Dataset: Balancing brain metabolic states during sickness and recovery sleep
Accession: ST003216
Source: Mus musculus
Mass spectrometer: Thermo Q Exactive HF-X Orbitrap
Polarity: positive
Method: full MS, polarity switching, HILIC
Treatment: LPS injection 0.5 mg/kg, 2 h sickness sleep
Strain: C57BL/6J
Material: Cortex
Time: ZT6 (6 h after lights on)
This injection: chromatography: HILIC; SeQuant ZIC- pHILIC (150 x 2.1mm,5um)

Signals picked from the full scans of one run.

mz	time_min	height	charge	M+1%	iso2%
120.0652	8.40	1.3e8	-	-	-
177.0389	8.40	6.3e6	-	-	-
88.0755	8.42	7.5e6	-	-	-
128.0173	8.42	6.4e6	-	-	-
126.0215	8.46	3.4e8	-	-	-
143.0481	8.46	2.1e7	-	-	-
191.1021	8.48	6.8e6	1	7	-
126.0107	8.50	6.1e6	-	-	-
126.0216	8.53	7.9e8	1	0	5
167.0481	8.53	1.6e7	-	-	-
251.0360	8.55	9.3e7	1	4	10
132.0764	8.55	4.2e7	-	-	-
143.0482	8.55	3.2e7	1	3	4
501.0643	8.55	7.7e6	1	10	14
124.9996	8.55	7.5e6	1	7	-
626.0786	8.55	7.3e6	1	16	-
376.0500	8.55	6.0e6	-	-	-
258.1093	8.57	2.5e9	1	9	1
104.1067	8.57	4.9e7	1	5	-
184.0729	8.57	2.0e7	1	5	-
284.1056	8.57	1.2e7	1	8	-
259.1064	8.57	6.4e6	-	-	-
126.0217	8.59	7.8e8	1	2	5
362.0826	8.59	2.0e7	-	-	-
262.1022	8.59	1.1e7	2	17	-
258.1447	8.61	1.2e7	-	-	-
133.0734	8.63	1.4e7	-	-	-
132.0634	8.63	8.9e6	-	-	-
132.0764	8.68	5.7e9	1	6	1
133.0734	8.68	6.5e7	-	-	-
90.0548	8.70	4.8e7	1	5	-
132.0764	8.74	6.6e9	1	5	-
133.0734	8.74	7.8e7	-	-	-
263.1454	8.76	1.6e8	1	8	-
348.0692	8.77	2.2e8	1	10	1
114.0659	8.77	2.7e7	-	-	-
479.1384	8.77	7.1e6	1	20	-
132.0763	8.79	6.5e9	1	0	-
133.0796	8.81	3.4e8	-	-	-
136.0614	8.81	1.1e7	-	-	-
695.1309	8.81	7.1e6	1	41	-
129.0656	8.83	4.8e7	-	-	-
90.0548	8.83	3.9e7	-	-	-
132.0801	8.83	2.1e7	1	16	14
130.0497	8.89	8.8e7	1	11	-
129.0656	8.89	7.7e7	1	5	-
212.0945	8.89	4.6e7	-	-	-
217.1289	8.89	7.1e6	-	-	-
132.0886	8.90	1.1e7	-	-	-
212.0945	8.92	6.0e7	-	-	-
615.1728	8.92	6.6e6	1	22	-
147.0760	8.94	1.4e9	-	-	-
308.0900	8.94	3.8e8	1	11	4
332.5606	8.94	2.1e7	2	22	-
179.0480	8.94	6.2e6	-	-	-
664.1141	8.96	2.4e7	1	27	5
84.0442	8.98	1.5e8	1	6	-
147.0723	8.98	1.5e7	-	-	-
147.0608	8.98	1.5e7	-	-	-
130.0465	8.98	6.7e6	-	-	-
148.0728	9.00	1.5e7	1	8	-
171.0759	9.00	1.4e7	1	9	-
293.1444	9.00	8.9e6	1	10	-
147.0760	9.02	2.2e9	1	6	1
130.0495	9.02	9.7e8	1	5	1
84.0441	9.02	1.8e8	1	5	-
101.0707	9.02	1.8e7	1	5	-
148.0599	9.03	6.2e8	-	-	-
104.0703	9.03	3.0e7	-	-	-
147.0760	9.05	1.8e9	1	7	1
84.0441	9.05	1.9e8	-	-	-
148.0788	9.05	1.0e8	1	2	1
86.0597	9.05	7.8e6	-	-	-
102.0546	9.07	3.6e7	-	-	-
190.0704	9.07	6.9e6	-	-	-
87.0437	9.09	3.5e7	-	-	-
184.0727	9.09	1.3e7	-	-	-
154.0738	9.09	6.2e6	-	-	-
130.0495	9.11	5.8e8	-	-	-
132.0764	9.11	1.4e8	-	-	-
148.0458	9.11	8.4e6	-	-	-
104.0702	9.13	5.9e8	1	7	1
86.0597	9.13	1.0e8	-	-	-
148.0746	9.13	7.8e6	-	-	-
490.1748	9.13	6.4e6	1	16	-
84.0442	9.15	9.6e7	-	-	-
149.0633	9.15	5.6e7	1	13	-
69.0333	9.15	1.2e7	-	-	-
148.0449	9.15	7.3e6	-	-	-
104.0703	9.16	8.5e8	1	5	-
87.0438	9.16	1.1e8	1	4	-
86.0598	9.18	1.3e8	1	5	-
102.0548	9.18	2.1e7	-	-	-
104.0703	9.20	8.3e8	-	-	-
69.0334	9.20	1.2e7	-	-	-
176.1025	9.22	7.5e6	1	9	-
134.0444	9.24	4.0e7	-	-	-
367.1382	9.24	1.4e7	1	8	-
184.0729	9.26	8.9e8	1	0	1
158.1536	9.26	5.3e7	1	8	-
146.1172	9.26	2.0e7	1	6	-
216.0625	9.26	1.3e7	-	-	-
185.0762	9.28	4.8e7	1	2	1
88.0391	9.28	3.2e7	-	-	-
106.0496	9.28	1.5e7	-	-	-
146.1172	9.29	1.6e7	1	7	-
135.0477	9.29	1.0e7	-	-	-
262.0499	9.29	7.3e6	-	-	-
106.0496	9.31	5.7e7	1	4	-
134.0444	9.33	4.8e8	1	4	1
162.0757	9.33	3.0e7	1	6	-
74.0234	9.33	1.1e7	-	-	-
176.0549	9.35	1.0e9	1	7	1
158.0444	9.35	1.9e8	1	6	1
216.0626	9.35	7.1e7	1	5	1
227.1132	9.35	3.4e7	-	-	-
116.0339	9.35	1.7e7	1	3	-
281.0970	9.35	9.9e6	1	10	-
180.0683	9.35	7.0e6	-	-	-
106.0496	9.37	7.4e7	1	3	-
88.0391	9.37	7.2e7	1	3	-
132.0765	9.37	2.7e7	-	-	-
309.0919	9.37	2.4e7	1	10	2
76.0391	9.37	1.0e7	-	-	-
134.0445	9.39	4.8e8	1	4	1
156.0765	9.39	1.5e7	-	-	-
165.0876	9.39	1.1e7	-	-	-
139.0549	9.39	6.4e6	-	-	-
227.1132	9.41	5.5e7	1	9	-
198.0368	9.41	1.3e7	1	7	-
88.0391	9.42	4.4e7	-	-	-
114.0911	9.42	8.7e6	-	-	-
135.0478	9.44	1.4e7	-	-	-
149.0230	9.44	6.9e6	-	-	-
118.0608	9.48	2.6e7	1	3	-
173.0207	9.52	7.4e6	1	3	-
176.1026	9.56	3.1e7	1	6	1
159.0761	9.56	1.2e7	1	6	-
276.1182	9.57	3.8e7	1	10	1
156.0765	9.57	2.3e7	-	-	-
325.0421	9.57	1.7e7	1	9	2
489.1131	9.59	1.9e7	1	13	3
194.0841	9.63	6.5e6	-	-	-
104.0703	9.65	1.7e7	-	-	-
110.0710	9.65	1.5e7	-	-	-
114.0911	9.65	1.0e7	-	-	-
88.0755	9.65	9.4e6	-	-	-
118.0859	9.65	7.6e6	-	-	-
156.0764	9.67	5.7e7	1	7	1
560.0773	9.67	3.6e7	1	16	3
165.0877	9.67	1.8e7	-	-	-
241.1288	9.69	6.3e7	1	10	-
608.0870	9.76	5.9e6	1	18	4
132.0765	9.78	6.4e6	-	-	-
137.0455	9.80	1.5e7	-	-	-
232.1286	9.80	1.5e7	1	8	-
428.0354	9.84	2.1e7	1	11	2
697.0993	9.85	1.4e7	1	22	5
212.0946	9.87	1.0e8	1	8	4
349.0533	9.87	5.5e7	1	10	1
137.0455	9.87	4.3e7	1	5	1
142.0261	9.89	5.4e7	-	-	-
490.0721	9.89	2.6e7	1	13	2
399.1433	9.89	1.1e7	1	13	4
142.0261	9.95	8.4e7	1	2	1
283.0447	9.95	1.7e7	1	4	2
88.0755	9.95	8.4e6	-	-	-
98.9839	9.99	6.3e6	-	-	-
196.9607	10.04	7.5e6	-	-	-
324.0582	10.04	6.9e6	1	8	-
98.9840	10.06	1.7e7	-	-	-
279.0468	10.06	1.5e7	1	5	2
198.0968	10.08	2.0e7	1	6	1
416.8593	10.08	6.8e6	1	4	3
147.0761	10.12	6.1e6	-	-	-
114.0911	10.15	9.5e6	-	-	-
233.1127	10.15	6.0e6	1	9	-
88.0755	10.21	7.7e6	-	-	-
233.1491	10.23	8.4e6	1	10	-
104.0704	10.25	8.9e6	-	-	-
447.0665	10.27	7.9e6	1	11	2
156.0765	10.29	9.2e6	-	-	-
88.0755	10.29	7.5e6	-	-	-
104.0703	10.34	8.6e6	-	-	-
165.0877	10.34	8.2e6	-	-	-
114.0911	10.42	9.5e6	-	-	-
104.0703	10.42	9.3e6	-	-	-
405.0083	10.46	9.2e6	1	10	2
152.0564	10.51	1.1e7	1	7	-
88.0755	10.53	7.8e6	-	-	-
431.1011	10.55	7.3e6	1	10	7
364.0642	10.57	5.5e7	1	11	1
88.0755	10.62	7.8e6	-	-	-
277.1023	10.68	4.4e7	1	11	1
261.0363	10.72	1.1e7	1	6	1
114.0911	10.74	1.0e7	-	-	-
149.0231	10.74	8.5e6	-	-	-
118.0860	10.74	7.3e6	-	-	-
305.0971	10.78	5.9e7	1	12	1
148.0601	10.78	1.6e7	1	5	-
